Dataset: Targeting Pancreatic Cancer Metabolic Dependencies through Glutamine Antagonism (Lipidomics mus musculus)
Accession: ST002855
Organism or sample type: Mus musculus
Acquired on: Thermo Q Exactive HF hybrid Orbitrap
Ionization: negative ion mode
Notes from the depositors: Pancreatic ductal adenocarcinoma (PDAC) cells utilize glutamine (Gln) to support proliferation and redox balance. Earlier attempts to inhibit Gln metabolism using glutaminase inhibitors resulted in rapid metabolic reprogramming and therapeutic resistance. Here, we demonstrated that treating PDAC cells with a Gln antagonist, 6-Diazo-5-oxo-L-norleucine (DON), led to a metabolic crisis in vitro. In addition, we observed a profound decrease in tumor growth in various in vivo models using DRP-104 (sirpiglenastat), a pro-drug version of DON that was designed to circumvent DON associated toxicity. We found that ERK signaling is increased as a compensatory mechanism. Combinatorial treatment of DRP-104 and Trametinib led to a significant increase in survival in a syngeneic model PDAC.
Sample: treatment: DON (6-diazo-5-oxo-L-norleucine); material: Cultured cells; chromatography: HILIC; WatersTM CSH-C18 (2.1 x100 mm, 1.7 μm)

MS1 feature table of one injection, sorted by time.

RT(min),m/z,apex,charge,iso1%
12.05,774.566,5.4e4,1,49
12.05,553.875,2.9e4,-,-
12.05,738.509,8.7e3,1,51
12.08,762.509,3.5e4,1,54
12.10,760.550,8.3e3,1,46
12.14,850.597,5.2e4,1,51
12.14,508.473,1.4e4,1,43
12.14,836.582,6.9e3,1,60
12.14,668.457,6.2e3,-,-
12.16,568.495,5.8e4,1,40
12.16,969.569,3.6e4,1,57
12.16,554.479,2.6e4,1,39
12.16,911.566,2.4e4,1,55
12.16,775.550,2.2e4,-,-
12.16,908.564,1.3e4,1,77
12.16,843.552,9.6e3,-,-
12.16,945.525,9.4e3,1,48
12.16,972.544,8.0e3,1,70
12.16,592.506,7.1e3,-,-
12.19,826.561,2.8e4,1,41
12.19,922.580,1.7e4,1,46
12.19,1051.573,1.2e4,1,66
12.19,931.553,6.6e3,1,49
12.19,990.567,6.2e3,1,50
12.21,744.519,1.3e4,1,61
12.27,802.502,1.2e4,1,59
12.29,824.602,5.0e4,1,50
12.29,762.566,4.1e4,1,50
12.29,952.551,1.9e4,1,65
12.29,801.566,1.7e4,-,-
12.29,875.566,1.7e4,1,40
12.29,958.508,9.9e3,-,-
12.29,393.294,7.9e3,-,-
12.29,1020.540,5.9e3,1,42
12.31,792.532,6.4e4,1,62
12.31,819.551,5.6e4,1,58
12.31,854.522,3.4e4,1,38
12.31,980.583,3.3e4,1,57
12.31,901.555,2.8e4,1,40
12.31,742.540,2.2e4,1,44
12.31,870.548,1.8e4,1,59
12.31,877.509,1.4e4,1,51
12.31,800.582,1.3e4,1,48
12.31,983.558,1.2e4,1,43
12.31,956.539,1.2e4,1,66
12.31,974.566,1.1e4,1,50
12.31,942.522,1.1e4,-,-
12.31,900.559,8.5e3,-,-
12.31,949.599,7.9e3,-,-
12.31,969.543,7.8e3,1,65
12.31,816.154,7.2e3,1,46
12.31,904.532,7.0e3,-,-
12.31,1051.545,6.7e3,1,70
12.34,966.567,4.8e4,1,61
12.34,874.535,2.8e4,1,83
12.34,1048.570,1.9e4,1,50
12.34,1034.555,1.8e4,1,43
12.34,959.512,1.0e4,1,34
12.34,876.505,9.0e3,-,-
12.34,798.566,8.6e3,-,-
12.34,816.989,8.5e3,1,52
12.34,887.539,7.8e3,1,48
12.34,815.577,7.6e3,-,-
12.34,1042.553,7.5e3,1,39
12.34,1062.585,7.3e3,1,70
12.34,1024.526,7.0e3,-,-
12.36,553.875,2.6e4,-,-
12.36,808.512,1.1e4,1,47
12.36,860.520,8.5e3,-,-
12.36,1116.557,8.3e3,-,-
12.36,553.911,7.8e3,-,-
12.36,655.943,7.1e3,-,-
12.36,960.549,6.9e3,-,-
12.36,422.932,6.9e3,-,-
12.36,539.859,6.6e3,-,-
12.38,647.466,1.2e4,1,47
12.40,943.554,8.5e3,1,51
12.40,870.527,8.3e3,1,43
12.42,734.514,1.2e4,1,46
12.42,772.551,7.5e3,-,-
12.44,812.581,1.1e4,1,56
12.49,738.509,1.5e4,1,46
12.49,899.567,1.3e4,-,-
12.49,1016.583,6.1e3,-,-
12.51,776.546,6.9e4,1,43
12.51,858.548,3.5e4,1,49
12.51,852.576,2.4e4,1,55
12.51,873.572,2.1e4,-,-
12.51,766.517,1.8e4,-,-
12.51,948.595,1.5e4,-,-
12.51,934.580,1.1e4,1,68
12.51,828.506,7.8e3,1,62
12.51,842.548,7.5e3,-,-
12.51,834.527,5.9e3,-,-
12.53,774.529,6.2e4,1,44
12.53,812.545,3.9e4,1,50
12.53,940.551,1.8e4,1,45
12.53,848.520,1.1e4,1,40
12.53,716.524,8.0e3,1,49
12.53,869.567,6.7e3,-,-
12.55,762.566,1.7e4,-,-
12.55,850.618,1.6e4,-,-
12.55,788.582,1.4e4,1,50
12.55,796.511,9.4e3,1,62
12.55,929.575,9.4e3,1,91
12.57,746.514,2.5e4,1,47
12.59,953.575,1.3e4,-,-
12.59,1063.579,8.0e3,-,-
12.62,845.600,6.8e4,1,51
12.62,831.585,5.7e4,1,46
12.62,766.572,3.5e4,1,40
12.62,913.587,3.5e4,1,43
12.62,739.553,3.2e4,1,44
12.62,778.561,2.5e4,1,49
12.62,618.521,2.2e4,1,40
12.62,689.560,2.1e4,1,41
12.62,995.591,1.6e4,1,45
12.62,610.505,9.1e3,1,57
12.62,981.582,8.7e3,1,61
12.62,824.530,8.6e3,-,-
12.62,905.530,8.1e3,1,76
12.62,775.550,7.7e3,-,-
12.62,903.559,7.5e3,-,-
12.62,916.565,6.9e3,1,56
12.62,921.587,6.2e3,-,-
12.62,807.540,6.0e3,-,-
12.64,534.489,3.9e4,1,30
12.64,694.472,2.2e4,1,48
12.64,821.556,2.1e4,1,36
12.64,927.604,1.6e4,1,68
12.64,800.545,1.1e4,-,-
12.64,823.526,9.0e3,-,-
12.64,889.544,6.6e3,-,-
12.64,834.564,6.6e3,-,-
12.64,614.415,5.9e3,-,-
12.66,892.608,2.9e4,1,64
12.66,801.545,1.4e4,-,-
12.66,626.500,9.8e3,-,-
12.66,393.294,6.8e3,-,-
12.68,673.482,4.3e4,1,35
12.68,897.587,9.8e3,-,-
12.70,744.564,3.6e4,1,43
12.70,698.558,2.4e4,1,43
12.70,840.582,1.7e4,1,54
12.70,838.597,1.2e4,1,60
12.70,826.567,1.2e4,1,51
12.70,782.590,7.8e3,1,54
12.75,746.535,6.4e4,1,40
12.75,768.516,9.6e3,1,40
12.75,798.566,7.9e3,1,73
12.79,968.225,1.9e4,1,81
12.79,761.534,8.1e3,-,-
12.79,742.540,6.9e3,1,56
12.81,688.493,5.9e4,1,46
12.81,850.618,1.8e4,1,46
12.81,874.535,1.3e4,-,-
12.81,901.555,1.1e4,-,-
12.81,967.571,1.1e4,1,32
12.81,708.498,1.1e4,1,45
12.81,770.496,7.5e3,1,54
12.81,1034.555,6.0e3,1,52
12.83,898.580,4.6e4,1,48
12.83,884.564,3.5e4,1,58
12.83,819.551,2.4e4,1,49
12.83,792.532,2.2e4,-,-
12.83,804.517,1.6e4,1,39
12.83,980.583,1.2e4,-,-
12.83,1048.571,8.4e3,1,39
12.83,794.530,7.3e3,-,-
12.90,800.582,3.0e4,1,46
12.90,958.518,9.6e3,2,90
12.92,874.597,1.4e4,1,58
12.94,774.566,4.4e4,1,50
12.96,772.550,1.9e4,1,41
12.96,820.512,1.7e4,1,69
12.96,760.550,9.5e3,-,-
12.96,902.516,5.9e3,-,-
12.98,699.498,4.1e4,1,43
12.98,875.566,2.4e4,1,58
12.98,846.570,8.1e3,-,-
12.98,796.467,7.6e3,-,-
12.98,945.509,7.5e3,2,98
12.98,903.523,6.0e3,1,58
13.01,828.577,4.1e4,1,56
13.01,910.580,1.8e4,1,65
13.01,992.583,8.6e3,1,57
13.01,672.498,8.1e3,-,-
13.01,1006.599,6.8e3,-,-
13.01,927.571,6.3e3,-,-
13.01,751.524,5.9e3,1,50
13.03,734.534,1.8e4,1,45
13.03,830.553,1.1e4,1,55
13.03,830.533,8.8e3,1,35
13.03,816.539,8.3e3,-,-
13.03,789.585,8.3e3,-,-
13.03,761.582,6.5e3,-,-
13.05,775.597,4.4e4,1,52
13.05,594.510,2.4e4,1,39
13.05,924.596,2.3e4,1,55
13.05,845.567,1.6e4,-,-
